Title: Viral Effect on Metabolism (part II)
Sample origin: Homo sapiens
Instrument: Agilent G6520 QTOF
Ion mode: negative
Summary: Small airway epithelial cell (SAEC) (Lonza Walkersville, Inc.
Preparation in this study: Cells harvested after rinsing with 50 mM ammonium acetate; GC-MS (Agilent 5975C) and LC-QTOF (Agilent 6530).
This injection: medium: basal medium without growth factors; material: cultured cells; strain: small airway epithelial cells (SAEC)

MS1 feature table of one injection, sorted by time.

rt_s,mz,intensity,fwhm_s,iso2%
870,419.263,2.0e3,31,-
871,445.287,2.6e3,7,-
871,490.291,2.1e3,6,-
871,232.179,1.8e3,18,-
871,286.102,1.6e3,71,-
871,345.008,1.5e3,30,-
871,495.276,1.3e3,13,-
872,503.279,2.0e3,22,-
872,199.171,1.3e3,40,-
872,664.349,1.2e3,26,-
873,504.298,1.4e3,19,-
874,462.284,2.4e3,38,-
874,273.241,2.2e3,291,-
874,221.034,1.8e3,8,-
874,533.264,1.2e3,8,-
875,263.107,2.1e3,15,-
875,516.291,1.7e3,21,-
875,983.996,1.3e3,73,-
876,446.270,2.0e3,11,-
876,180.994,2.0e3,50,-
876,235.182,1.6e3,65,-
877,565.322,2.2e3,109,-
877,392.242,1.7e3,48,-
877,538.327,1.6e3,86,-
877,225.079,1.5e3,6,-
878,230.992,2.4e3,71,-
878,474.276,2.0e3,17,-
878,505.289,1.6e3,18,-
878,383.124,1.2e3,14,-
880,663.364,1.7e3,8,-
880,485.269,1.5e3,14,-
880,405.319,1.3e3,25,-
881,221.036,2.3e3,29,-
881,423.325,1.9e3,11,-
881,610.353,1.3e3,28,-
881,341.033,1.3e3,25,-
882,254.024,2.1e3,117,-
882,289.120,1.3e3,25,-
883,564.344,1.6e3,57,-
884,271.077,2.3e3,8,-
884,517.287,2.2e3,70,-
886,263.042,1.9e3,14,-
886,375.183,1.7e3,19,-
887,230.992,1.9e3,4,-
887,663.361,1.6e3,15,-
888,225.070,1.9e3,13,-
888,420.252,1.7e3,11,-
888,491.281,1.6e3,11,-
888,430.974,1.4e3,27,-
888,584.341,1.3e3,57,-
889,306.078,2.5e3,31,-
889,359.202,1.7e3,13,-
889,235.045,1.7e3,95,-
890,262.079,2.2e3,10,-
890,429.262,1.4e3,29,-
890,495.280,1.3e3,15,-
891,497.277,2.2e3,79,-
891,415.275,2.1e3,114,-
891,501.267,1.5e3,6,-
891,556.324,1.3e3,46,-
892,511.297,1.9e3,10,-
892,502.342,1.6e3,10,-
892,383.121,1.2e3,10,-
893,471.269,2.1e3,31,-
893,436.283,1.8e3,159,-
893,235.181,1.5e3,118,-
893,253.218,1.5e3,80,-
894,516.294,1.4e3,9,-
895,555.303,1.3e3,18,-
896,505.270,1.4e3,6,-
897,565.321,2.1e3,16,-
897,287.231,1.8e3,16,-
897,388.973,1.6e3,10,-
897,430.250,1.5e3,25,-
897,383.126,1.4e3,7,-
897,610.351,1.3e3,43,-
898,309.084,1.9e3,39,-
898,488.963,1.8e3,24,-
898,297.202,1.8e3,44,-
898,501.275,1.5e3,20,-
898,478.306,1.3e3,21,-
899,477.326,2.4e3,47,-
900,474.281,2.0e3,22,-
900,180.992,1.9e3,9,-
900,303.217,1.6e3,26,-
900,289.123,1.3e3,9,-
901,186.976,1.8e3,85,-
901,431.248,1.6e3,12,-
901,663.356,1.5e3,28,-
901,601.354,1.4e3,70,-
901,173.077,1.3e3,14,-
901,486.249,1.2e3,7,-
902,380.976,2.1e3,40,-
902,263.038,1.9e3,13,-
902,409.278,1.9e3,26,-
902,457.289,1.7e3,80,-
902,359.197,1.4e3,6,-
903,255.022,1.6e3,19,-
903,531.295,1.3e3,29,-
904,221.032,2.4e3,13,-
